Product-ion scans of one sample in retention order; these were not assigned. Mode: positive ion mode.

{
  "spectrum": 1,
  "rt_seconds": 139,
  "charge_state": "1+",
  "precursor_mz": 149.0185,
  "peaks": [[62.9824,100],[73.0472,17],[84.9601,18],[91.0578,21],[93.0705,15],[105.9629,13],[121.0285,29],[139.0290,23],[149.0191,75]]
}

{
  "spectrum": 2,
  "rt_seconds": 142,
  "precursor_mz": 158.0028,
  "peaks": [[53.0394,3],[55.9352,6],[78.9975,10],[97.0080,37],[106.9921,23],[111.9686,4],[112.1125,4],[125.0025,100],[128.9507,3],[146.9606,3]]
}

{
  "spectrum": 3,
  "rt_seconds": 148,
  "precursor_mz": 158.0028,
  "peaks": [[55.9352,7],[70.9424,3],[78.9975,11],[97.0079,42],[106.9921,25],[111.9686,3],[112.1122,2],[125.0025,100],[128.9507,3],[146.9611,3]]
}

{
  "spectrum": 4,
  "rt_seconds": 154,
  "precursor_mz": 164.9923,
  "peaks": [[69.0341,14],[90.9481,22],[97.0079,40],[99.0207,8],[118.9423,8],[125.0023,7],[136.9531,16],[137.0385,8],[147.0230,100],[148.0506,15]]
}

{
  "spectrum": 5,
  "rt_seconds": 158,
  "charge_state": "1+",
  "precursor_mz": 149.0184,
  "peaks": [[69.0340,17],[72.0681,16],[84.9602,25],[91.0578,33],[93.0702,19],[139.0288,47],[144.0712,15],[149.0215,100]]
}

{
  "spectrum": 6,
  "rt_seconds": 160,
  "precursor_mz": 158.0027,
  "peaks": [[53.0394,3],[55.9351,7],[70.9424,3],[78.9976,10],[97.0079,43],[106.9921,23],[111.9683,4],[112.1120,3],[125.0025,100],[146.9609,6]]
}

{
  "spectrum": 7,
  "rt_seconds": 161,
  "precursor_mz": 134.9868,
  "peaks": [[55.9351,16],[72.9376,7],[78.9975,12],[79.0549,5],[90.9481,5],[97.0079,100],[106.9922,7],[107.0493,5],[125.0025,29],[125.9608,4]]
}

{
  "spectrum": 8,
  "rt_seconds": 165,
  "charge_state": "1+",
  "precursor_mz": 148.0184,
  "peaks": [[84.0445,73],[120.0439,79],[120.0555,88],[123.9882,47],[130.0284,100]]
}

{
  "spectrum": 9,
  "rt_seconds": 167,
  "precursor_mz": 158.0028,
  "peaks": [[53.0393,4],[55.9351,7],[78.9975,10],[97.0079,40],[106.9921,23],[111.9684,5],[125.0025,100],[128.9508,4],[130.0650,6],[146.9613,5]]
}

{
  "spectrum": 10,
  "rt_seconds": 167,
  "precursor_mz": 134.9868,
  "peaks": [[55.9351,13],[72.9377,7],[78.9975,10],[79.0548,2],[90.9480,4],[97.0079,100],[106.9921,5],[107.0493,3],[125.0025,26],[125.9613,5]]
}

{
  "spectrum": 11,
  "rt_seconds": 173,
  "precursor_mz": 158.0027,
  "peaks": [[55.9352,8],[78.9975,11],[97.0079,37],[106.9921,22],[111.9684,4],[112.0757,3],[125.0024,100],[129.9784,3],[130.0651,4],[146.9615,5]]
}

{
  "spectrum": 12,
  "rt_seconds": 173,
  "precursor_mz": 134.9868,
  "peaks": [[55.9351,12],[72.9377,7],[78.9975,12],[90.9481,5],[97.0079,100],[106.9920,5],[107.0493,4],[107.9509,2],[125.0025,27],[125.9611,3]]
}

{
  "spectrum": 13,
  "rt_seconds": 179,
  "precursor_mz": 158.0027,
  "peaks": [[53.0394,3],[55.9351,7],[78.9975,10],[97.0080,40],[106.9921,24],[111.9684,5],[125.0025,100],[128.9507,4],[146.9611,7],[153.9561,4]]
}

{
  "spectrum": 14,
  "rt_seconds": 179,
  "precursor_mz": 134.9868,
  "peaks": [[55.9352,14],[60.9871,3],[72.9377,7],[78.9975,11],[79.0547,3],[90.9480,7],[97.0079,100],[106.9921,6],[125.0025,27],[125.9610,4]]
}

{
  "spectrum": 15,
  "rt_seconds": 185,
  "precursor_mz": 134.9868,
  "peaks": [[55.9352,14],[72.9379,5],[78.9976,12],[79.0546,2],[90.9482,5],[97.0080,100],[106.9923,5],[107.0491,3],[125.0025,29],[125.9609,3]]
}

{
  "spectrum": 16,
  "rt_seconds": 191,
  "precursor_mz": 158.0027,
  "peaks": [[55.9352,10],[78.9974,9],[97.0079,41],[106.9921,21],[111.9682,4],[125.0025,100],[128.9501,5],[129.9784,4],[146.9610,6],[153.9557,4]]
}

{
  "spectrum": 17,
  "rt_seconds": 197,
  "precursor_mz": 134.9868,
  "peaks": [[55.9351,17],[71.9299,2],[72.9377,7],[78.9975,11],[90.9480,5],[97.0079,100],[106.9923,5],[107.0493,4],[125.0025,24],[125.9609,5]]
}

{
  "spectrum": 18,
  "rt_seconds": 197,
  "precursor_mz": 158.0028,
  "peaks": [[53.0393,4],[55.9351,9],[78.9975,10],[97.0079,37],[106.9921,23],[111.9685,4],[112.0762,4],[125.0025,100],[128.9507,3],[146.9611,6]]
}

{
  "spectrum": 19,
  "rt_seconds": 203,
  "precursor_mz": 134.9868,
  "peaks": [[55.9351,17],[72.9376,8],[78.9975,12],[89.9402,3],[90.9481,7],[97.0079,100],[106.9922,5],[107.0495,3],[125.0024,27],[125.9608,5]]
}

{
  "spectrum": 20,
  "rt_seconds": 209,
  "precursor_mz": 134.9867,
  "peaks": [[55.9351,15],[60.9871,3],[72.9377,6],[78.9975,13],[90.9481,5],[97.0079,100],[106.9921,6],[107.0492,3],[125.0025,30],[125.9610,5]]
}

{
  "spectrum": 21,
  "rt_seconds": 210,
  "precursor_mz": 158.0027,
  "peaks": [[53.0392,5],[55.9352,11],[78.9975,11],[97.0079,43],[106.9920,25],[112.0760,5],[125.0024,100],[128.9502,5],[129.9786,4],[146.9609,6]]
}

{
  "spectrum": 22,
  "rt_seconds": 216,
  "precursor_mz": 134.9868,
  "peaks": [[55.9351,17],[72.9377,8],[78.9976,12],[90.9480,6],[97.0079,100],[106.9922,6],[107.0494,3],[107.9507,3],[125.0024,27],[125.9609,6]]
}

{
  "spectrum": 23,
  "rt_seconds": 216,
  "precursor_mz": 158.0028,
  "peaks": [[53.0394,6],[55.9351,9],[78.9975,9],[97.0079,40],[106.9921,25],[111.9687,5],[112.0760,6],[125.0024,100],[129.9787,6],[146.9611,8]]
}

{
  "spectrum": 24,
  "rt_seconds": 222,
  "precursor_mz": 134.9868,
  "peaks": [[55.9351,16],[71.9298,2],[72.9376,6],[78.9975,10],[90.9482,5],[97.0079,100],[106.9922,6],[107.0492,3],[125.0025,27],[125.9609,6]]
}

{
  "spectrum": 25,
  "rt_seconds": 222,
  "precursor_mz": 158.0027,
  "peaks": [[53.0393,6],[55.9351,10],[78.9976,9],[97.0079,39],[106.9921,21],[112.0758,5],[125.0025,100],[128.9506,5],[146.9611,7],[153.9557,5]]
}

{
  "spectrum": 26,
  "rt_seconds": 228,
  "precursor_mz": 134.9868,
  "peaks": [[55.9351,14],[60.9871,3],[72.9376,7],[78.9975,11],[90.9480,5],[97.0079,100],[106.9921,6],[107.0494,3],[125.0025,27],[125.9610,4]]
}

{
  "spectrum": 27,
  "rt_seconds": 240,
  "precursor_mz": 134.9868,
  "peaks": [[55.9351,14],[60.9872,3],[72.9377,7],[78.9975,12],[90.9480,6],[97.0079,100],[106.9921,5],[107.0493,3],[125.0025,28],[125.9610,6]]
}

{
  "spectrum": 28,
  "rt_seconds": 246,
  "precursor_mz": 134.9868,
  "peaks": [[55.9351,16],[60.9871,3],[72.9378,8],[78.9975,13],[90.9482,6],[97.0079,100],[106.9920,4],[107.0493,3],[125.0025,29],[125.9610,6]]
}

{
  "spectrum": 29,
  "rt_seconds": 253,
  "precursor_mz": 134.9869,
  "peaks": [[55.9351,17],[60.9871,3],[72.9377,6],[78.9975,12],[90.9481,7],[97.0079,100],[106.9921,4],[107.0492,3],[125.0025,30],[125.9610,7]]
}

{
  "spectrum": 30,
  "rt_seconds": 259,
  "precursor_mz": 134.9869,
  "peaks": [[55.9351,18],[60.9871,3],[72.9377,9],[78.9975,12],[90.9481,7],[97.0079,100],[106.9921,7],[107.0495,3],[125.0025,25],[125.9611,5]]
}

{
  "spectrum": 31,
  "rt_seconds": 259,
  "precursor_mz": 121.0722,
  "peaks": [[53.0393,4],[56.9655,4],[61.0404,70],[71.9526,3],[79.0545,3],[84.9602,100],[91.0545,4],[93.0703,10],[93.9564,3],[102.9705,21]]
}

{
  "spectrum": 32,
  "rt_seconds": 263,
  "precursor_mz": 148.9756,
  "peaks": [[65.0392,18],[84.9601,100],[121.0284,20],[139.0294,42]]
}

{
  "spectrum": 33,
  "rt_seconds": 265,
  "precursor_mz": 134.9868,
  "peaks": [[55.9351,16],[72.9378,9],[78.9975,12],[90.9481,7],[97.0079,100],[106.9920,6],[107.0494,3],[108.9584,3],[125.0024,27],[125.9606,6]]
}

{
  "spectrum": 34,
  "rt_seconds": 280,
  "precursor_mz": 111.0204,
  "peaks": [[56.9655,5],[68.0500,4],[78.9994,4],[79.0183,5],[83.0608,5],[87.0044,13],[88.0047,100],[89.0022,4],[97.0098,98],[106.0151,8]]
}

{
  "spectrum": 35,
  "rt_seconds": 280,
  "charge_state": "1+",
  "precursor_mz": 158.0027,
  "peaks": [[55.9351,3],[78.9975,11],[95.0856,2],[97.0079,39],[106.9921,28],[112.1122,13],[125.0025,100],[148.0181,3],[158.0029,2]]
}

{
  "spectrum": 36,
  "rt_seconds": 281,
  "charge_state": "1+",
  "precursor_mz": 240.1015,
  "peaks": [[89.0601,37],[107.0703,3],[108.0445,4],[133.0857,20],[151.0964,3],[177.1116,4],[182.0804,6],[195.1223,100],[240.1014,42]]
}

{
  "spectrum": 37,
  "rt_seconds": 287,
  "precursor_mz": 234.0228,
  "peaks": [[85.0289,4],[86.0321,2],[110.0602,39],[152.0704,100],[154.0760,13],[198.0762,2],[234.0221,19]]
}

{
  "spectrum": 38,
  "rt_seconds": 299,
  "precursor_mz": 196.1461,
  "peaks": [[67.0548,4],[68.0582,3],[84.0812,100],[85.0845,79],[167.1539,3],[168.1575,34]]
}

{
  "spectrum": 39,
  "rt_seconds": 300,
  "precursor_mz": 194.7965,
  "peaks": [[67.0549,4],[84.0812,100],[167.1540,21]]
}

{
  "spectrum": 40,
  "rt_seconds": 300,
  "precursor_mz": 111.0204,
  "peaks": [[56.9654,4],[68.0500,3],[77.0133,3],[78.9996,4],[83.0609,4],[87.0044,12],[88.0046,100],[97.0098,93],[99.0134,3],[106.0150,9]]
}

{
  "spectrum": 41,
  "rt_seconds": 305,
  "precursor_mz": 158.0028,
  "peaks": [[55.9351,2],[78.9975,10],[97.0079,44],[106.9921,24],[112.1121,2],[125.0025,100],[148.0182,7]]
}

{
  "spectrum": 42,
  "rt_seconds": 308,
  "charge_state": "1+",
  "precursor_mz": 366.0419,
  "peaks": [[129.0213,81],[130.0053,15],[139.0055,11],[157.0161,11],[217.0273,97],[245.0220,100],[247.0380,6],[263.0325,78],[348.0309,14],[366.0380,32]]
}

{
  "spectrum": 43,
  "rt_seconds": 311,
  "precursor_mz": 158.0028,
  "peaks": [[78.9975,10],[97.0079,42],[106.9921,24],[120.0233,2],[125.0025,100],[130.0077,3],[148.0183,7]]
}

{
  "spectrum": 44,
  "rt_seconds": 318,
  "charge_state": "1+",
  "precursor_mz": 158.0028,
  "peaks": [[78.9975,10],[97.0079,40],[106.9921,25],[120.0236,3],[125.0025,100],[130.0077,3],[148.0183,7],[158.0029,2]]
}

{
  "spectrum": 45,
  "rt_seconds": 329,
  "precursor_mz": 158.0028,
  "peaks": [[78.9975,10],[97.0079,40],[106.9921,24],[120.0235,3],[125.0025,100],[130.0078,4],[148.0182,11]]
}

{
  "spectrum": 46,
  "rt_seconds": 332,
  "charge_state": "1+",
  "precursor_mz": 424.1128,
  "peaks": [[182.0263,4],[293.0718,8],[304.0865,11],[316.0873,5],[318.0674,7],[320.0829,9],[333.0885,4],[336.0236,5],[366.0710,60],[424.1125,100]]
}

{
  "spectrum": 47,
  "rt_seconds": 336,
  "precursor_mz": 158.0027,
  "peaks": [[78.9975,10],[97.0079,42],[106.9921,24],[120.0235,3],[125.0025,100],[130.0078,4],[148.0182,10]]
}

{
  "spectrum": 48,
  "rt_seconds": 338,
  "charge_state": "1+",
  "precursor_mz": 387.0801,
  "peaks": [[122.0600,11],[138.0547,100],[139.0582,83],[140.0594,11],[153.0782,18],[154.0818,20],[201.0403,9],[202.0320,62],[203.0358,62],[387.0819,25]]
}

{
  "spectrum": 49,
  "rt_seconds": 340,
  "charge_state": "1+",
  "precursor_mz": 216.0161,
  "peaks": [[137.0167,2],[138.0546,3],[151.9387,1],[153.0780,1],[165.0114,16],[166.0192,33],[216.0159,100]]
}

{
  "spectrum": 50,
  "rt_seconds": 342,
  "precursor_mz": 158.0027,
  "peaks": [[78.9975,9],[97.0079,40],[106.9921,24],[120.0236,3],[125.0025,100],[130.0077,4],[148.0181,10],[158.0029,2]]
}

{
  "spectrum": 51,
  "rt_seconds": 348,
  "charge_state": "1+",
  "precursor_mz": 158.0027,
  "peaks": [[78.9975,10],[97.0079,40],[106.9921,24],[120.0235,4],[125.0025,100],[130.0077,3],[148.0182,11]]
}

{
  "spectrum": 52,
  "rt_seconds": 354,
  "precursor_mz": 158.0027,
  "peaks": [[78.9975,11],[97.0079,40],[106.9921,25],[120.0237,4],[125.0025,100],[130.0080,4],[148.0182,10]]
}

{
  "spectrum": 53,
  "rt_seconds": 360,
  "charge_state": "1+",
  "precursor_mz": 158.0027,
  "peaks": [[78.9975,12],[97.0079,44],[106.9921,24],[120.0237,4],[125.0025,100],[130.0078,4],[148.0182,12],[158.0030,2]]
}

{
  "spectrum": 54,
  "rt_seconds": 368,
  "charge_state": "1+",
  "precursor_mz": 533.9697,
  "peaks": [[96.9528,6],[290.0898,51],[304.0882,10],[320.0835,5],[338.0905,10],[358.0990,9],[366.0707,7],[390.0689,7],[470.0251,5],[533.9700,100]]
}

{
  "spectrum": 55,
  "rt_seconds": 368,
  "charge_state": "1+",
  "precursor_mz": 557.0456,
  "peaks": [[185.0521,11],[304.0881,100],[316.0885,14],[320.0832,38],[335.1073,23],[352.0566,7],[366.0716,14],[432.0298,66],[507.4350,7],[511.9872,68]]
}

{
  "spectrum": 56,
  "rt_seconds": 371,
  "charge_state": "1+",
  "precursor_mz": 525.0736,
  "peaks": [[138.0547,45],[153.0781,15],[184.0424,100],[185.0520,8],[304.0885,42],[316.0886,10],[320.0835,20],[335.1061,8],[400.0583,38],[480.0154,83]]
}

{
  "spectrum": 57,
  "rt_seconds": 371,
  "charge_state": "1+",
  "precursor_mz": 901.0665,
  "peaks": [[206.0242,6],[290.0896,16],[304.0886,20],[320.0831,8],[338.0899,5],[358.0965,8],[366.0710,71],[422.0553,6],[501.9973,100],[901.0688,10]]
}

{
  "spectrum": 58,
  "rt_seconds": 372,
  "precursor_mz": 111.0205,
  "peaks": [[68.0500,5],[83.0609,8],[87.0045,24],[88.0046,100],[96.0095,4],[97.0098,83],[99.0140,9],[100.0114,7],[106.0148,5],[111.0203,5]]
}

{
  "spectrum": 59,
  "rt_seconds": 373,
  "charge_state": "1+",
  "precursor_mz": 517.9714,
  "peaks": [[92.0500,5],[122.0598,4],[152.0702,3],[293.0718,3],[304.0882,15],[316.0883,3],[318.0689,3],[320.0816,5],[366.0710,59],[517.9710,100]]
}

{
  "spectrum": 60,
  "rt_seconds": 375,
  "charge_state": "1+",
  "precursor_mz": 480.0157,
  "peaks": [[138.0547,45],[153.0786,7],[184.0424,98],[185.0521,10],[302.0727,7],[304.0883,50],[316.0887,10],[320.0830,25],[400.0585,100],[480.0160,14]]
}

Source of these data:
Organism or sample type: Homo sapiens
Study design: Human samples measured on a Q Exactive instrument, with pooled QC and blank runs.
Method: Q Exactive
Title: data grenoble-08-06-2020-blabla
